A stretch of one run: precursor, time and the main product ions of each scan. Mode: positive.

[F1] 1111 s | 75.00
	53.002|137
	53.039|113
	54.003|57
	55.054|125
	56.047|111
	57.054|87
	58.867|82
	59.050|1000
	60.047|150
	60.081|35
	61.028|116
	65.035|89
	67.056|73
	69.044|451
	70.064|97
	73.068|33

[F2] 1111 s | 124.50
	55.055|83
	57.069|42
	58.065|695
	59.049|379
	59.073|197
	61.030|35
	65.039|195
	67.053|64
	70.063|56
	72.082|95
	73.065|275
	77.038|59
	79.053|59
	81.071|37
	83.051|34
	88.075|42
	89.062|35
	91.054|71
	93.059|162
	95.089|33
	100.074|37
	103.053|49
	104.058|38
	105.070|34
	106.068|46
	107.076|73
	108.082|105
	109.011|117
	114.091|60
	118.086|1000
	119.034|42
	119.086|132
	120.080|98
	121.030|119
	121.092|57
	122.098|136

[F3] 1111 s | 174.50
	55.056|89
	57.071|86
	73.065|175
	77.040|103
	79.054|69
	91.055|105
	93.072|75
	102.093|105
	105.035|93
	105.071|90
	107.050|70
	115.054|104
	117.069|122
	120.082|107
	121.028|107
	127.050|80
	130.066|107
	130.163|74
	133.064|94
	135.045|313
	135.105|143
	138.108|68
	149.023|347
	156.039|69
	158.098|206
	158.155|1000
	159.158|135
	160.093|102
	162.115|95
	163.038|133
	163.120|199
	164.139|104
	165.084|107
	170.097|106
	171.149|76
	172.110|114

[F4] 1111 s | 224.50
	55.053|106
	73.063|141
	77.038|117
	91.054|121
	93.069|107
	95.085|118
	129.068|108
	133.102|161
	135.117|99
	141.002|106
	145.102|150
	149.023|1000
	149.126|206
	150.024|113
	159.068|248
	161.128|113
	165.057|188
	175.150|113
	177.053|114
	177.129|181
	181.097|115
	187.131|112
	189.165|122
	204.147|128
	205.160|887
	206.164|151
	207.165|141
	209.161|115
	213.115|111
	214.090|107
	215.151|102
	217.108|187
	219.179|150
	220.185|226
	221.188|104
	222.116|198

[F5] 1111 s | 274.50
	57.070|51
	67.053|52
	69.070|33
	81.070|51
	93.068|45
	95.084|59
	107.084|32
	109.102|33
	119.085|31
	121.027|65
	121.100|44
	133.099|31
	147.118|30
	149.023|1000
	150.028|109
	201.046|64
	205.084|50
	256.301|50
	270.314|58

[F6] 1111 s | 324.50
	67.054|181
	69.070|157
	81.070|195
	91.055|243
	95.087|184
	112.897|181
	119.086|209
	121.100|147
	131.084|315
	133.099|214
	135.119|145
	145.102|192
	147.080|636
	157.104|156
	159.118|151
	163.074|303
	183.114|156
	199.169|169
	277.216|245
	279.228|212
	285.222|152
	291.246|354
	295.224|246
	297.246|468
	301.141|160
	303.234|1000
	304.232|424
	304.297|730
	305.298|217
	309.241|191
	313.241|143
	315.248|204
	317.120|177
	317.208|398
	319.218|144
	321.239|181

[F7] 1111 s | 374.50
	57.069|59
	60.080|141
	81.069|63
	85.027|1000
	126.023|68
	129.062|86
	130.049|83
	133.086|75
	144.099|118
	147.078|96
	149.024|271
	163.076|415
	164.078|68
	195.122|59
	239.238|158
	257.243|81
	264.269|75
	303.226|60
	335.284|211
	336.284|94
	337.303|80
	341.270|648
	342.283|94
	351.197|105
	352.325|80
	353.215|67
	355.076|75
	355.283|96
	357.303|79
	359.198|189
	363.264|91
	364.258|93
	365.151|93
	367.230|83
	371.322|66
	372.346|61

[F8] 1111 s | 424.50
	85.029|228
	185.120|73
	239.239|33
	279.234|96
	341.272|118
	342.275|34
	400.345|1000
	401.350|560
	402.350|130
	403.351|34
	407.284|84
	408.291|88
	409.291|54
	410.300|50
	411.284|65

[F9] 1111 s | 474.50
	104.106|155
	147.070|308
	184.074|628
	207.033|135
	221.087|184
	279.233|522
	292.300|160
	295.101|192
	310.314|165
	341.018|567
	342.016|137
	411.332|171
	429.090|362
	430.095|172
	445.125|412
	446.129|212
	446.317|250
	447.344|214
	450.276|133
	450.360|863
	451.363|897
	452.348|307
	453.329|170
	455.267|132
	461.297|391
	462.313|144
	463.292|173
	464.314|1000
	465.321|313
	466.340|156
	467.282|642
	468.280|391
	469.228|382
	469.315|129
	471.249|169
	471.336|169

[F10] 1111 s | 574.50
	104.105|196
	133.085|257
	184.074|178
	227.202|206
	277.215|217
	447.254|166
	489.319|227
	495.391|274
	512.415|426
	513.413|252
	527.254|292
	539.404|203
	550.383|340
	550.632|306
	551.381|254
	551.633|192
	553.316|1000
	554.320|318
	555.323|640
	556.356|295
	556.436|311
	557.350|175
	557.445|182
	559.383|794
	560.311|867
	561.319|337
	561.391|193
	562.316|262
	563.326|331
	564.435|180
	565.330|271
	567.149|279
	569.289|176
	570.348|526
	571.339|935
	572.364|545

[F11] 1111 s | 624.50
	133.086|69
	221.084|69
	227.202|46
	277.219|48
	281.055|58
	341.308|54
	355.074|208
	356.073|76
	357.068|58
	533.349|99
	546.341|142
	547.344|61
	548.311|68
	556.447|248
	557.165|58
	557.444|99
	600.465|82
	601.326|60
	601.478|50
	603.401|200
	604.416|90
	605.389|48
	607.235|55
	607.332|46
	609.302|57
	610.188|378
	611.189|285
	612.188|148
	613.184|90
	614.191|54
	615.445|66
	616.171|393
	617.172|157
	620.438|1000
	621.435|456
	622.440|224

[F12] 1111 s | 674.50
	89.060|44
	133.088|82
	177.115|47
	355.071|57
	429.087|87
	546.333|116
	577.381|125
	578.376|60
	600.476|323
	601.470|116
	616.182|181
	617.189|104
	646.454|54
	647.439|206
	648.442|114
	651.274|119
	651.424|58
	653.341|94
	654.136|55
	655.325|92
	656.455|68
	657.360|60
	658.362|121
	660.386|57
	662.424|102
	663.413|71
	664.470|1000
	665.397|143
	665.459|449
	666.455|159
	667.422|57
	668.455|81
	671.492|65

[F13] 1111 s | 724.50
	133.085|66
	184.073|754
	185.074|51
	546.334|64
	586.341|46
	621.398|136
	627.463|62
	644.491|249
	645.502|100
	665.425|75
	682.453|84
	691.470|126
	701.359|99
	702.384|55
	703.374|47
	703.574|1000
	704.444|77
	704.583|454
	705.458|72
	705.588|149
	707.429|54
	708.154|60
	708.491|714
	709.413|89
	709.483|318
	710.510|128
	711.489|66
	713.451|73
	714.297|53
	715.319|62
	715.486|56
	716.391|51
	717.565|49

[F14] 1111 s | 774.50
	133.086|146
	184.073|401
	546.322|285
	548.314|221
	688.517|562
	689.497|144
	752.513|1000
	753.430|140
	753.507|503
	754.516|211
	755.473|118
	755.533|129
	756.555|457
	757.549|184
	758.218|347
	758.495|119
	759.226|255
	759.555|129
	760.226|157
	762.402|119
	763.437|168
	764.521|119
	765.368|162
	766.819|136
	767.363|152
	767.448|180
	768.484|153
	770.591|147
	771.377|130
	771.607|131

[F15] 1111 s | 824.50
	184.074|433
	487.262|131
	530.359|190
	532.345|222
	546.335|379
	547.341|152
	548.312|339
	564.516|195
	732.546|207
	742.525|123
	753.496|242
	787.463|142
	803.576|169
	804.368|168
	804.562|234
	805.243|144
	805.547|315
	806.573|1000
	807.448|233
	807.573|670
	808.555|299
	809.562|282
	811.514|382
	811.562|130
	812.533|421
	813.505|283
	814.472|305
	815.507|129
	816.478|154
	817.477|227
	817.576|195
	818.483|356
	819.468|226
	819.524|146
	820.536|203
	820.987|161

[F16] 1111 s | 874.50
	530.359|370
	531.342|213
	546.337|1000
	547.346|356
	548.325|557
	577.516|356
	586.328|380
	587.352|245
	600.478|218
	671.474|231
	676.395|262
	680.403|241
	734.375|287
	776.569|366
	797.522|214
	820.608|217
	853.522|385
	854.539|222
	856.557|445
	858.805|420
	859.526|397
	860.575|285
	861.473|496
	862.494|385
	862.620|935
	863.431|235
	863.603|510
	864.498|322
	866.469|446
	866.548|397
	867.485|249
	867.618|249
	868.549|286
	869.542|237
	870.494|335
	871.399|313

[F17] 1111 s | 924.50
	546.333|1000
	548.317|662
	586.336|320
	618.448|197
	689.465|207
	690.398|439
	692.405|232
	694.385|255
	710.357|211
	754.340|278
	820.642|200
	840.258|203
	842.314|203
	880.226|196
	900.486|236
	900.581|262
	901.512|330
	902.254|210
	903.035|394
	904.608|212
	905.492|395
	905.884|237
	906.558|451
	907.815|199
	908.279|211
	908.554|279
	909.258|199
	909.484|226
	910.535|450
	911.549|240
	912.204|238
	913.351|360
	916.482|200
	919.965|239
	920.438|186
	922.025|253

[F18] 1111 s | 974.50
	532.334|137
	544.500|146
	546.323|1000
	547.349|266
	548.320|333
	586.334|144
	616.178|190
	694.384|149
	698.387|127
	766.318|118
	846.259|181
	902.192|196
	906.203|119
	920.151|138
	934.142|191
	951.613|122
	952.898|114
	953.562|202
	954.019|157
	954.505|140
	956.611|262
	957.626|132
	958.554|245
	959.555|210
	962.456|142
	962.531|123
	962.631|193
	964.354|140
	964.523|202
	965.284|158
	968.701|115
	969.540|124
	970.552|168
	971.520|246
	972.181|221
	972.647|142

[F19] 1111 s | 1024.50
	530.345|396
	546.333|1000
	547.341|263
	548.310|805
	560.299|232
	586.322|285
	741.538|241
	944.152|269
	976.139|213
	978.098|274
	1001.627|341
	1003.499|403
	1003.604|388
	1004.501|370
	1006.665|636
	1007.477|527
	1007.657|685
	1007.943|247
	1008.691|311
	1009.661|342
	1010.561|279
	1012.739|217
	1012.870|217
	1013.366|281
	1013.504|403
	1017.728|249
	1019.679|281
	1020.683|203
	1021.534|218
	1021.771|234
	1022.660|189

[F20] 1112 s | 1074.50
	530.353|202
	546.334|1000
	547.334|206
	548.310|268
	549.315|196
	586.328|277
	588.317|170
	741.508|204
	992.105|138
	1050.656|198
	1051.527|198
	1051.707|185
	1052.628|170
	1052.708|214
	1053.403|198
	1053.686|171
	1054.380|257
	1055.696|286
	1056.578|142
	1056.689|499
	1057.785|199
	1058.088|157
	1058.736|227
	1059.499|215
	1059.587|228
	1061.532|172
	1065.495|228
	1067.236|200
	1067.513|143
	1067.646|228
	1068.343|216
	1068.528|172
	1069.631|229
	1070.569|143
	1071.600|488
	1072.599|244

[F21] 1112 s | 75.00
	51.026|35
	53.001|92
	53.038|83
	58.065|32
	59.050|1000
	60.050|96
	60.080|35
	61.027|38
	61.042|76
	69.045|193
	70.064|92
	72.082|52

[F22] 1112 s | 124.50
	55.054|76
	58.065|424
	59.050|351
	59.073|234
	60.046|78
	62.930|52
	65.040|118
	66.044|63
	67.056|78
	69.036|50
	69.067|59
	72.081|182
	73.065|296
	77.039|89
	78.042|61
	79.057|67
	86.063|72
	89.058|45
	91.056|143
	93.057|98
	95.049|46
	107.074|130
	108.083|128
	109.061|71
	109.087|56
	111.082|47
	114.094|74
	115.062|61
	117.073|69
	118.087|1000
	119.091|168
	120.081|69
	121.027|164
	121.076|46
	121.096|46
	122.096|116

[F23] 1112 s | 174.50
	65.038|108
	69.070|101
	73.065|114
	77.040|255
	81.071|103
	91.054|150
	93.064|169
	102.092|159
	104.048|98
	105.073|161
	107.053|132
	112.895|109
	115.055|149
	116.056|104
	128.060|109
	130.066|186
	131.093|179
	133.063|174
	134.058|104
	135.048|479
	144.067|159
	145.104|233
	146.078|204
	147.078|124
	149.025|496
	149.125|103
	156.079|309
	157.087|235
	158.097|260
	158.155|1000
	162.099|116
	163.040|333
	163.077|123
	170.100|158
	171.138|110
	172.098|103

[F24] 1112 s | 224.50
	57.071|239
	73.065|144
	79.054|147
	81.071|137
	89.059|169
	91.054|194
	93.070|227
	95.086|228
	105.069|191
	107.088|137
	109.103|157
	112.897|175
	117.072|143
	119.088|199
	133.099|190
	141.003|161
	147.119|127
	149.023|944
	149.060|155
	159.065|333
	160.072|127
	161.097|199
	165.054|198
	169.117|163
	173.087|193
	177.055|281
	181.092|191
	193.118|128
	196.126|129
	205.159|1000
	206.163|310
	207.170|246
	217.107|300
	219.174|180
	220.184|313
	222.113|235

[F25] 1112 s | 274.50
	57.069|42
	67.054|33
	81.070|49
	95.085|49
	121.027|54
	121.101|36
	133.101|36
	135.116|30
	149.023|1000
	150.025|107
	161.131|40
	201.047|33
	205.084|85
	241.199|42
	253.217|34
	256.299|104
	259.205|35
	263.236|35
	270.311|136

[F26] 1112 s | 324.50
	69.071|141
	91.056|199
	95.087|138
	109.102|147
	112.896|173
	117.069|136
	119.086|154
	131.084|171
	147.081|651
	151.098|219
	161.133|207
	163.076|388
	183.119|145
	199.171|173
	201.128|138
	219.138|139
	223.179|140
	263.238|145
	277.220|304
	279.236|271
	285.222|150
	291.250|210
	295.228|288
	297.246|371
	303.234|1000
	304.243|183
	304.304|839
	305.304|238
	307.248|155
	311.203|179
	313.239|162
	314.338|143
	315.254|195
	317.121|238
	317.209|350
	321.246|183

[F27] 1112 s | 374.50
	59.059|93
	60.080|129
	85.027|1000
	95.084|88
	105.033|75
	129.060|89
	130.049|113
	133.087|78
	144.101|104
	147.078|117
	149.023|308
	163.075|569
	164.080|82
	167.034|64
	195.123|75
	239.238|153
	259.189|68
	303.233|64
	335.284|254
	337.307|108
	339.283|81
	341.269|741
	342.273|92
	343.283|67
	350.174|63
	351.196|69
	353.223|64
	354.341|77
	355.235|159
	357.289|62
	359.202|78
	365.143|147
	365.284|89
	367.228|91
	371.113|61
	371.322|119

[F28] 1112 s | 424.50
	85.029|223
	279.234|92
	341.272|114
	342.279|33
	400.344|1000
	401.349|542
	402.352|129
	407.273|56
	408.291|43
	409.291|34
	410.307|51
	411.305|34

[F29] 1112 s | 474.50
	104.108|144
	112.894|162
	147.069|192
	184.073|580
	221.086|142
	277.216|185
	279.231|595
	292.300|182
	310.309|149
	341.018|530
	342.028|218
	417.305|185
	429.096|284
	431.330|178
	437.345|187
	443.323|195
	445.125|432
	446.118|188
	447.115|165
	449.355|183
	450.359|1000
	451.292|139
	451.364|628
	453.311|217
	455.214|194
	461.223|181
	461.296|360
	462.170|151
	463.333|140
	464.314|979
	465.324|408
	466.324|164
	467.276|626
	468.290|252
	468.391|165
	469.228|155

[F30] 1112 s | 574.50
	89.059|155
	104.107|243
	133.087|255
	177.116|167
	184.074|217
	227.206|167
	277.219|271
	447.257|183
	489.325|163
	495.396|230
	508.378|216
	512.418|521
	517.376|222
	527.259|339
	550.378|454
	550.631|437
	551.627|217
	553.317|1000
	554.328|426
	555.342|627
	556.441|374
	557.347|209
	559.385|828
	559.480|209
	560.311|889
	560.384|328
	561.322|378
	562.317|240
	563.341|284
	564.437|333
	566.365|175
	567.145|298
	570.359|445
	571.336|872
	572.359|515

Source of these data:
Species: Homo sapiens
Mass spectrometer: TripleTOF 5600+
Material: serum
Clinical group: NASH with hepatocellular carcinoma
Method: SWATH positive mode
Data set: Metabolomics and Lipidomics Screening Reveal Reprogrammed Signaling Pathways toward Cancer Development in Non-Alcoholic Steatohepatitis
